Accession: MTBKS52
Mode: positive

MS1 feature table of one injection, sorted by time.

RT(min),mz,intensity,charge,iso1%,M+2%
0.05,241.893,9.6e0,-,-,-
0.06,159.972,1.0e1,-,-,-
0.08,139.967,1.2e1,-,-,-
0.08,182.976,1.2e1,-,-,-
0.10,143.963,2.0e1,-,-,-
0.11,114.973,1.4e1,-,-,-
0.11,135.951,1.1e1,-,-,-
0.13,128.958,3.9e1,-,-,-
0.13,112.958,1.1e1,-,-,-
0.19,258.888,1.1e1,-,-,-
0.23,158.009,2.7e1,-,-,-
0.27,102.014,1.1e1,-,-,-
0.30,158.007,1.6e1,-,-,-
0.33,135.950,1.7e1,-,-,-
0.33,112.960,1.2e1,-,-,-
0.33,159.974,1.2e1,-,-,-
0.39,117.938,2.3e1,-,-,-
0.41,143.964,2.9e1,-,-,-
0.45,158.011,1.4e1,-,-,-
0.46,145.935,2.8e1,-,-,-
0.47,143.961,2.7e1,-,-,-
0.50,186.959,2.1e1,-,-,-
0.53,117.940,2.7e1,-,-,-
0.56,107.953,1.2e1,-,-,-
0.57,130.970,4.1e1,-,-,-
0.58,135.949,1.3e1,-,-,-
0.60,114.972,1.0e1,-,-,-
0.60,195.917,9.1e0,-,-,-
0.61,145.960,1.0e1,-,-,-
0.62,118.948,1.3e1,-,-,-
0.62,142.965,1.3e1,-,-,-
0.62,139.971,1.0e1,-,-,-
0.63,163.945,9.1e0,-,-,-
0.63,145.938,2.8e1,-,-,-
0.70,556.863,4.7e1,-,-,-
0.70,385.918,4.4e1,-,-,-
0.70,301.904,4.1e1,-,-,-
0.70,367.878,3.0e1,-,-,-
0.70,898.786,1.5e1,-,-,-
0.71,524.908,5.0e1,-,-,-
0.71,296.948,3.9e1,-,-,-
0.71,129.025,3.5e1,-,-,-
0.71,105.007,3.1e1,-,-,-
0.71,145.946,2.7e1,-,-,-
0.71,233.931,2.4e1,-,-,-
0.71,498.917,2.4e1,-,-,-
0.71,153.037,2.3e1,-,-,-
0.71,267.936,2.1e1,-,-,-
0.71,110.269,2.1e1,-,-,-
0.71,755.851,2.1e1,-,-,-
0.71,130.024,2.0e1,-,-,-
0.71,902.772,1.9e1,-,-,-
0.71,783.820,1.9e1,-,-,-
0.71,567.845,1.4e1,-,-,-
0.71,294.896,1.0e1,-,-,-
0.72,526.908,4.7e1,-,-,-
0.72,472.842,4.5e1,-,-,-
0.72,269.959,4.1e1,-,-,-
0.72,442.878,3.8e1,-,-,-
0.72,443.880,3.8e1,-,-,-
0.72,133.003,3.5e1,-,-,-
0.72,512.813,2.8e1,-,-,-
0.72,116.991,2.7e1,-,-,-
0.72,785.826,2.7e1,-,-,-
0.72,786.808,2.5e1,1,68,-
0.72,115.995,2.3e1,-,-,-
0.72,387.903,2.3e1,-,-,-
0.72,476.791,2.0e1,-,-,-
0.72,531.837,1.2e1,-,-,-
0.73,100.028,4.4e1,-,-,-
0.73,272.957,2.7e1,-,-,-
0.73,152.044,2.4e1,-,-,-
0.73,530.855,2.3e1,-,-,-
0.73,757.839,1.8e1,-,-,-
0.73,497.922,1.2e1,-,-,-
0.74,149.959,2.6e1,-,-,-
0.74,788.769,1.0e1,-,-,-
0.80,1200.456,5.0e1,-,-,-
0.83,375.870,4.6e1,-,-,-
0.84,298.998,2.8e1,-,-,-
0.85,120.069,3.4e1,-,-,-
0.85,304.158,2.8e1,-,-,-
0.85,149.071,5.1e1,-,-,-
0.86,177.068,3.6e1,-,-,-
0.86,285.021,3.1e1,-,-,-
0.86,560.185,1.4e1,-,-,-
0.87,131.058,3.4e1,-,-,-
0.87,203.056,2.2e1,-,-,-
0.87,502.828,2.2e1,-,-,-
0.87,221.035,1.4e1,-,-,-
0.90,139.064,4.4e1,-,-,-
0.91,427.101,5.1e1,-,-,-
0.94,1409.445,4.2e1,-,-,-
0.94,485.126,3.3e1,-,-,-
0.94,696.226,3.3e1,-,-,-
0.94,112.054,3.1e1,-,-,-
0.95,136.067,4.5e1,-,-,-
0.95,631.163,3.1e1,-,-,-
0.96,673.178,4.7e1,-,-,-
0.96,146.094,3.7e1,-,-,-
0.96,322.087,3.5e1,-,-,-
0.96,775.143,2.2e1,-,-,-
0.96,776.124,4.6e1,-,-,-
0.96,455.019,4.2e1,-,-,-
0.96,386.031,3.5e1,-,-,-
0.97,875.076,1.6e1,-,-,-
0.99,210.947,3.4e1,-,-,-
0.99,533.069,2.0e1,-,-,-
0.99,457.022,1.4e1,-,-,-
0.99,175.124,9.1e0,-,-,-
1.00,174.898,2.1e1,-,-,-
1.00,321.970,1.3e1,-,-,-
1.01,576.087,1.6e1,-,-,-
1.02,105.113,1.3e1,-,-,-
1.02,514.124,9.1e0,-,-,-
1.03,184.080,1.1e1,-,-,-
1.05,495.018,2.5e1,-,-,-
1.06,435.021,1.1e1,-,-,-
1.06,102.056,1.0e1,-,-,-
1.07,113.969,1.7e1,-,-,-
1.09,324.984,1.4e1,-,-,-
1.09,174.888,1.0e1,-,-,-
1.10,105.115,1.6e1,-,-,-
1.12,365.116,2.2e1,-,-,-
1.12,265.020,1.4e1,-,-,-
1.13,321.968,3.5e1,-,-,-
1.13,141.964,2.2e1,-,-,-
1.18,134.048,1.0e1,-,-,-
1.19,276.125,4.7e1,-,-,-
1.19,363.002,3.3e1,-,-,-
1.20,128.952,2.6e1,-,-,-
1.20,396.039,1.6e1,-,-,-
1.20,127.042,1.2e1,-,-,-
1.22,113.966,2.6e1,-,-,-
1.22,128.956,2.1e1,-,-,-
1.22,130.973,1.6e1,-,-,-
1.23,143.036,1.5e1,-,-,-
1.23,114.973,1.1e1,-,-,-
1.24,514.135,2.0e1,-,-,-
1.25,277.104,4.5e1,-,-,-
1.25,148.064,2.3e1,-,-,-
1.27,247.048,1.1e1,-,-,-
1.29,157.014,1.2e1,-,-,-
1.29,145.965,2.1e1,-,-,-
1.30,218.133,1.6e1,-,-,-
1.31,136.066,4.1e1,-,-,-
1.31,130.089,3.7e1,-,-,-
1.31,112.053,2.2e1,-,-,-
1.32,146.098,5.1e1,-,-,-
1.32,113.025,1.2e1,-,-,-
1.32,317.949,9.5e0,-,-,-
1.33,269.976,1.3e1,-,-,-
1.33,185.958,1.0e1,-,-,-
1.34,141.965,3.2e1,-,-,-
1.34,383.071,1.1e1,-,-,-
1.34,158.967,2.5e1,-,-,-
1.35,130.972,2.1e1,-,-,-
1.37,285.966,2.0e1,-,-,-
1.38,127.046,9.4e0,-,-,-
1.40,145.019,1.9e1,-,-,-
1.40,314.977,1.7e1,-,-,-
1.40,401.957,3.0e1,-,-,-
1.40,417.948,2.0e1,-,-,-
1.40,268.969,1.2e1,-,-,-
1.41,104.056,3.7e1,-,-,-
1.41,453.974,2.1e1,-,-,-
1.41,123.054,1.7e1,-,-,-
1.41,102.062,1.3e1,-,-,-
1.41,152.056,1.2e1,-,-,-
1.42,452.990,1.3e1,-,-,-
1.42,418.948,1.1e1,-,-,-
1.42,115.971,1.0e1,-,-,-
1.43,123.062,1.7e1,-,-,-
1.43,286.984,1.6e1,-,-,-
1.43,287.980,1.5e1,-,-,-
1.44,431.970,1.7e1,-,-,-
1.44,407.012,1.5e1,-,-,-
1.45,451.984,1.4e1,-,-,-
1.45,134.040,1.1e1,-,-,-
1.45,123.014,1.4e1,-,-,-
1.46,308.096,1.1e1,-,-,-
1.48,405.995,2.7e1,-,-,-
1.48,113.964,2.2e1,-,-,-
1.48,462.989,1.9e1,-,-,-
1.49,157.016,4.1e1,-,-,-
1.49,450.984,3.7e1,-,-,-
1.49,348.072,2.2e1,-,-,-
1.50,113.026,4.2e1,-,-,-
1.50,141.021,3.6e1,-,-,-
1.50,125.026,3.5e1,-,-,-
1.50,143.041,3.1e1,-,-,-
1.50,287.981,2.5e1,-,-,-
1.50,244.996,1.9e1,-,-,-
1.51,449.979,5.1e1,-,-,-
1.51,227.025,3.1e1,-,-,-
1.51,247.132,1.9e1,-,-,-
1.51,201.965,3.1e1,-,-,-
1.51,148.065,2.1e1,-,-,-
1.51,228.052,1.6e1,-,-,-
1.51,431.946,1.4e1,-,-,-
1.52,104.110,1.7e1,-,-,-
1.53,394.997,3.8e1,-,-,-
1.53,222.071,2.9e1,-,-,-
1.53,381.088,1.7e1,-,-,-
1.53,407.050,1.6e1,-,-,-
1.54,440.986,4.7e1,-,-,-
1.54,175.031,2.9e1,-,-,-
1.54,682.920,2.4e1,-,-,-
1.54,420.974,2.0e1,-,-,-
1.54,277.041,1.9e1,-,-,-
1.55,147.034,3.1e1,-,-,-
1.56,335.947,3.6e1,-,-,-
1.56,406.154,2.6e1,-,-,-
1.58,291.959,1.6e1,-,-,-
1.59,287.979,2.0e1,-,-,-
1.59,175.117,1.4e1,-,-,-
1.60,229.162,3.5e1,-,-,-
1.60,338.096,2.0e1,-,-,-
1.60,114.973,9.9e0,-,-,-
1.61,130.970,2.2e1,-,-,-
1.61,117.940,1.3e1,-,-,-
1.62,256.140,1.4e1,-,-,-
1.62,166.077,1.2e1,-,-,-
1.63,673.205,2.0e1,-,-,-
1.66,130.053,4.2e1,-,-,-
1.66,130.968,2.1e1,-,-,-
1.66,211.965,1.8e1,-,-,-
1.67,348.079,2.4e1,-,-,-
1.68,292.144,1.0e1,-,-,-
1.70,143.963,1.7e1,-,-,-
1.70,147.047,9.1e0,-,-,-
1.71,145.933,9.9e0,-,-,-
1.74,128.957,2.9e1,-,-,-
1.74,170.087,1.9e1,-,-,-
1.75,127.042,1.6e1,-,-,-
1.75,241.166,1.5e1,-,-,-
1.76,360.144,1.2e1,-,-,-
1.77,292.142,2.2e1,-,-,-
1.77,143.961,1.2e1,-,-,-
1.78,166.066,4.8e1,-,-,-
1.78,101.028,1.2e1,-,-,-
1.79,323.594,1.6e1,-,-,-
1.79,290.573,1.5e1,-,-,-
1.80,385.097,3.1e1,-,-,-
1.80,696.085,2.7e1,1,41,-
1.80,257.570,1.3e1,-,-,-
1.80,337.101,1.1e1,-,-,-
1.80,391.014,1.0e1,-,-,-
1.81,644.176,3.9e1,-,-,-
1.81,313.579,1.8e1,-,-,-
1.83,158.964,5.0e1,-,-,-
1.83,219.137,1.0e1,-,-,-
1.83,145.933,9.1e0,-,-,-
1.84,158.006,1.4e1,-,-,-
1.84,117.937,1.2e1,-,-,-
1.84,145.055,1.1e1,-,-,-
1.87,538.133,5.1e1,-,-,-
1.87,275.566,1.8e1,-,-,-
1.87,148.061,1.3e1,-,-,-
1.88,189.964,4.5e1,-,-,-
1.88,666.075,4.5e1,-,-,-
1.88,217.960,2.8e1,-,-,-
1.88,213.984,2.7e1,-,-,-
1.88,189.005,1.5e1,-,-,-
1.88,276.075,1.3e1,-,-,-
1.89,269.571,1.9e1,-,-,-
1.89,308.583,1.9e1,-,-,-
1.89,409.003,1.4e1,-,-,-
1.89,269.171,5.1e1,-,-,-
1.90,241.159,3.8e1,-,-,-
1.90,213.133,1.2e1,-,-,-
1.91,158.007,1.7e1,-,-,-
1.93,141.962,4.1e1,-,-,-
1.93,169.018,2.4e1,-,-,-
1.94,229.156,3.0e1,-,-,-
1.94,116.075,1.0e1,-,-,-
1.95,145.936,1.1e1,-,-,-
1.96,133.109,5.1e1,-,-,-
1.98,137.071,1.7e1,-,-,-
1.99,121.067,1.6e1,-,-,-
1.99,114.974,1.3e1,-,-,-
2.00,219.140,2.8e1,-,-,-
2.00,702.139,1.5e1,-,-,-
2.00,130.051,1.1e1,-,-,-
2.00,117.940,9.3e0,-,-,-
2.01,130.970,4.2e1,-,-,-
2.01,143.965,1.3e1,-,-,-
2.02,128.956,3.2e1,-,-,-
2.04,258.147,1.6e1,-,-,-
2.05,288.213,2.1e1,-,-,-
2.05,307.083,1.8e1,-,-,-
2.06,186.082,2.0e1,-,-,-
2.06,116.077,1.4e1,-,-,-
2.06,470.168,1.0e1,-,-,-
2.10,307.088,1.9e1,-,-,-
2.11,261.150,5.0e1,-,-,-
2.11,130.015,9.1e0,-,-,-
2.11,171.028,1.5e1,-,-,-
2.12,184.074,2.2e1,-,-,-
2.13,288.219,1.3e1,-,-,-
2.13,114.973,1.1e1,-,-,-
2.16,241.159,1.7e1,-,-,-
2.17,203.147,2.5e1,-,-,-
2.17,186.961,2.1e1,-,-,-
2.19,111.026,1.4e1,-,-,-
2.20,141.964,4.4e1,-,-,-
2.20,145.939,9.1e0,-,-,-
2.21,143.041,9.1e0,-,-,-
2.23,114.977,1.4e1,-,-,-
2.23,143.038,1.3e1,-,-,-
2.24,143.963,1.1e1,-,-,-
2.27,115.974,9.3e0,-,-,-
2.27,151.101,1.1e1,-,-,-
2.27,358.213,1.1e1,-,-,-
2.27,112.019,1.0e1,-,-,-
2.28,296.132,2.4e1,-,-,-
2.30,140.048,1.6e1,-,-,-
2.31,347.196,1.5e1,-,-,-
2.32,130.971,3.9e1,-,-,-
2.32,186.965,2.5e1,-,-,-
2.33,203.060,2.1e1,-,-,-
2.33,286.148,2.1e1,-,-,-
2.33,388.224,2.0e1,-,-,-
2.33,189.132,3.7e1,-,-,-
2.36,186.961,1.7e1,-,-,-
2.37,374.116,3.3e1,-,-,-
2.37,215.143,1.9e1,-,-,-
2.37,117.942,1.1e1,-,-,-
2.38,114.972,1.1e1,-,-,-
2.38,166.086,1.0e1,-,-,-
2.38,111.021,1.3e1,-,-,-
2.38,376.174,1.0e1,-,-,-
2.39,158.006,2.1e1,-,-,-
2.39,186.957,1.7e1,-,-,-
2.41,115.970,1.3e1,-,-,-
2.41,143.034,1.1e1,-,-,-
2.42,130.972,4.8e1,-,-,-
2.42,300.169,1.4e1,-,-,-
2.44,305.123,2.5e1,-,-,-
2.44,128.952,3.4e1,-,-,-
2.44,159.969,1.0e1,-,-,-
2.45,169.053,3.2e1,-,-,-
2.47,141.963,4.2e1,-,-,-
2.47,158.009,2.2e1,-,-,-
2.47,112.963,1.2e1,-,-,-
2.49,117.936,9.1e0,-,-,-
2.50,114.972,1.3e1,-,-,-
2.51,219.973,3.3e1,-,-,-
2.51,286.186,2.6e1,-,-,-
2.51,116.076,1.1e1,-,-,-
2.55,135.106,1.2e1,-,-,-
2.56,462.231,9.1e0,-,-,-
2.60,114.973,1.5e1,-,-,-
2.60,112.958,1.0e1,-,-,-
2.60,130.015,9.1e0,-,-,-
2.62,368.098,3.4e1,-,-,-
2.64,295.138,2.3e1,-,-,-
2.64,385.123,2.0e1,-,-,-
2.65,169.052,1.7e1,-,-,-
2.65,308.099,1.3e1,-,-,-
2.66,186.961,2.6e1,-,-,-
2.68,282.160,1.1e1,-,-,-
2.69,114.971,1.0e1,-,-,-
2.71,202.111,4.4e1,-,-,-
2.71,404.154,3.6e1,-,-,-
2.73,145.933,1.3e1,-,-,-
2.74,201.131,2.0e1,-,-,-
2.76,279.142,3.5e1,-,-,-
2.76,182.986,1.1e1,-,-,-
2.78,404.157,3.5e1,-,-,-
2.78,243.141,2.1e1,-,-,-
2.78,158.091,1.6e1,-,-,-
2.78,117.940,1.1e1,-,-,-
2.80,130.969,3.9e1,-,-,-
2.81,114.973,1.3e1,-,-,-
2.85,219.057,2.9e1,-,-,-
2.86,132.107,2.2e1,-,-,-
2.88,115.967,1.1e1,-,-,-
2.91,229.160,2.2e1,-,-,-
2.92,116.078,9.1e0,-,-,-
2.93,319.145,5.1e1,-,-,-
2.93,335.118,3.1e1,-,-,-
2.93,247.136,2.5e1,-,-,-
2.93,243.143,3.7e1,-,-,-
2.94,111.988,1.2e1,-,-,-
2.94,149.956,1.1e1,-,-,-
2.97,114.976,1.3e1,-,-,-
2.99,235.065,2.0e1,-,-,-
2.99,145.933,1.4e1,-,-,-
2.99,112.966,1.1e1,-,-,-
3.00,115.969,1.0e1,-,-,-
3.01,130.973,4.3e1,-,-,-
3.01,110.020,1.0e1,-,-,-
3.02,130.013,1.3e1,-,-,-
3.04,136.068,1.3e1,-,-,-
3.05,141.961,3.3e1,-,-,-
3.06,102.015,1.3e1,-,-,-
3.07,145.936,1.4e1,-,-,-
3.09,116.073,1.1e1,-,-,-
3.10,158.008,2.3e1,-,-,-
